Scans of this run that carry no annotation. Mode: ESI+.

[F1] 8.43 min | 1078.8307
107.963 -> 68; 173.149 -> 71; 221.034 -> 71; 231.196 -> 71; 233.173 -> 75; 289.242 -> 68; 395.107 -> 68; 1061.781 -> 78; 1078.821 -> 999

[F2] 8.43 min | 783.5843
129.987 -> 27; 269.715 -> 27; 297.356 -> 28; 301.139 -> 43; 327.758 -> 28; 393.298 -> 999; 394.302 -> 302; 395.305 -> 47; 413.265 -> 348; 414.271 -> 147

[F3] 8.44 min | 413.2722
108.081 -> 30; 133.100 -> 33; 185.135 -> 28; 213.160 -> 41; 301.141 -> 156; 395.368 -> 103; 396.366 -> 80; 396.414 -> 37; 411.307 -> 40; 413.266 -> 999

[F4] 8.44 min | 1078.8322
115.111 -> 999; 173.160 -> 962; 195.071 -> 418; 231.194 -> 400; 413.244 -> 363; 495.214 -> 436; 583.375 -> 363; 592.481 -> 545; 859.512 -> 436; 1062.778 -> 508

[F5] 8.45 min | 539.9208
115.113 -> 560; 117.091 -> 250; 173.154 -> 999; 231.195 -> 596; 233.176 -> 238; 269.723 -> 310; 289.241 -> 240; 298.741 -> 201; 330.243 -> 207; 405.320 -> 266

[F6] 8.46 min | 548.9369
115.112 -> 99; 173.154 -> 229; 231.197 -> 172; 269.719 -> 159; 539.914 -> 999; 540.416 -> 568; 540.916 -> 132; 542.393 -> 344; 542.890 -> 218; 548.929 -> 542

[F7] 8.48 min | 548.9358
115.111 -> 139; 173.153 -> 449; 231.196 -> 143; 269.720 -> 185; 539.914 -> 999; 540.415 -> 801; 540.916 -> 224; 542.391 -> 300; 542.894 -> 188; 548.929 -> 787

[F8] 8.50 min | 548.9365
115.111 -> 250; 173.153 -> 390; 243.176 -> 161; 298.739 -> 155; 539.915 -> 969; 540.415 -> 639; 540.916 -> 336; 542.390 -> 241; 542.895 -> 182; 548.930 -> 999

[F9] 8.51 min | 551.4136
115.111 -> 302; 173.153 -> 500; 539.912 -> 720; 540.414 -> 726; 540.917 -> 330; 542.389 -> 499; 542.893 -> 312; 548.425 -> 796; 548.928 -> 999; 549.430 -> 422

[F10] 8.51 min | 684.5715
133.083 -> 79; 177.110 -> 83; 193.123 -> 97; 321.243 -> 90; 345.738 -> 97; 439.189 -> 83; 664.426 -> 97; 667.537 -> 252; 668.533 -> 278; 684.562 -> 999

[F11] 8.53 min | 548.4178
115.112 -> 210; 173.153 -> 225; 214.159 -> 155; 231.194 -> 151; 298.741 -> 196; 539.915 -> 722; 540.415 -> 457; 542.397 -> 237; 542.890 -> 163; 548.426 -> 999

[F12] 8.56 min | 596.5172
107.967 -> 105; 133.086 -> 137; 177.110 -> 168; 184.889 -> 83; 221.139 -> 94; 226.224 -> 80; 327.200 -> 125; 579.480 -> 999; 580.483 -> 407; 596.508 -> 805

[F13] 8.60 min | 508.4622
133.087 -> 179; 157.094 -> 48; 177.111 -> 106; 195.122 -> 50; 221.141 -> 69; 239.148 -> 170; 353.269 -> 54; 489.334 -> 46; 491.430 -> 999; 492.431 -> 251

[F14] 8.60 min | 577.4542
115.113 -> 126; 117.092 -> 140; 173.155 -> 177; 289.234 -> 89; 568.938 -> 348; 569.437 -> 283; 570.944 -> 106; 571.413 -> 256; 571.909 -> 126; 577.450 -> 999

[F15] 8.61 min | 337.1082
335.120 -> 70; 335.181 -> 67; 337.106 -> 999

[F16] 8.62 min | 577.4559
117.094 -> 64; 173.154 -> 184; 231.194 -> 85; 272.195 -> 77; 298.744 -> 93; 568.937 -> 473; 569.436 -> 409; 569.936 -> 120; 571.910 -> 97; 577.449 -> 999

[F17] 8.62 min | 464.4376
133.088 -> 190; 134.097 -> 95; 151.095 -> 78; 195.123 -> 560; 221.152 -> 75; 313.297 -> 75; 341.339 -> 88; 447.404 -> 999; 448.408 -> 336; 462.182 -> 85

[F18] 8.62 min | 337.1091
157.015 -> 46; 305.731 -> 50; 335.217 -> 55; 337.106 -> 999

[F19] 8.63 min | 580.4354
115.112 -> 258; 173.153 -> 215; 568.933 -> 488; 569.438 -> 522; 569.937 -> 210; 571.909 -> 210; 577.448 -> 648; 577.951 -> 889; 578.451 -> 392; 580.428 -> 999

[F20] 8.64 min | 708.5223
251.046 -> 156; 327.082 -> 349; 365.133 -> 236; 383.139 -> 627; 439.202 -> 999; 495.263 -> 445; 607.390 -> 220; 663.455 -> 965; 664.457 -> 604; 665.455 -> 160

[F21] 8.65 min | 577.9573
115.111 -> 135; 173.153 -> 264; 231.195 -> 107; 298.740 -> 116; 568.935 -> 799; 569.436 -> 493; 569.938 -> 228; 571.411 -> 276; 571.916 -> 160; 577.949 -> 999

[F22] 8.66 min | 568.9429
115.111 -> 522; 117.091 -> 771; 173.153 -> 999; 231.195 -> 740; 233.173 -> 345; 241.199 -> 294; 269.717 -> 441; 299.244 -> 320; 301.715 -> 279; 327.765 -> 279

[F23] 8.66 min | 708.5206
327.078 -> 270; 328.077 -> 168; 383.139 -> 628; 384.143 -> 248; 439.201 -> 630; 495.267 -> 454; 607.389 -> 208; 663.453 -> 964; 664.460 -> 350; 708.513 -> 999

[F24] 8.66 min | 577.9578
115.113 -> 209; 117.090 -> 111; 173.153 -> 418; 269.719 -> 97; 298.740 -> 94; 568.936 -> 741; 569.436 -> 460; 569.940 -> 208; 571.414 -> 239; 577.949 -> 999

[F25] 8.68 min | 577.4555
115.112 -> 79; 173.154 -> 189; 231.196 -> 80; 298.739 -> 82; 568.933 -> 377; 569.436 -> 305; 569.937 -> 113; 571.412 -> 132; 571.916 -> 72; 577.448 -> 999

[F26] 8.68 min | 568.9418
115.112 -> 371; 117.090 -> 238; 173.153 -> 719; 231.195 -> 150; 233.176 -> 309; 243.176 -> 161; 269.719 -> 196; 289.234 -> 225; 298.739 -> 252; 568.934 -> 999

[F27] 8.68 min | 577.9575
115.111 -> 191; 117.090 -> 133; 173.154 -> 393; 231.195 -> 125; 298.738 -> 130; 568.935 -> 999; 569.434 -> 502; 569.937 -> 181; 571.411 -> 334; 571.913 -> 156

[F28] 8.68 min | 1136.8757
173.150 -> 817; 543.305 -> 863; 603.347 -> 999; 852.463 -> 863; 1011.634 -> 863; 1120.831 -> 908

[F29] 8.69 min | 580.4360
173.154 -> 309; 231.196 -> 155; 568.935 -> 410; 569.435 -> 310; 569.936 -> 211; 571.411 -> 191; 577.448 -> 696; 577.950 -> 914; 578.450 -> 386; 580.428 -> 999

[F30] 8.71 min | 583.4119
115.112 -> 209; 214.154 -> 143; 243.177 -> 163; 571.915 -> 182; 572.421 -> 159; 579.926 -> 677; 580.427 -> 999; 580.929 -> 779; 581.426 -> 229; 583.407 -> 266

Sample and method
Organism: Homo sapiens
Mass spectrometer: maXis
Study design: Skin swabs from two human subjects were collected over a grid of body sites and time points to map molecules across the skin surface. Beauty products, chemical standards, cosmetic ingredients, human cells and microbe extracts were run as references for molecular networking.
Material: skin swab
Dataset: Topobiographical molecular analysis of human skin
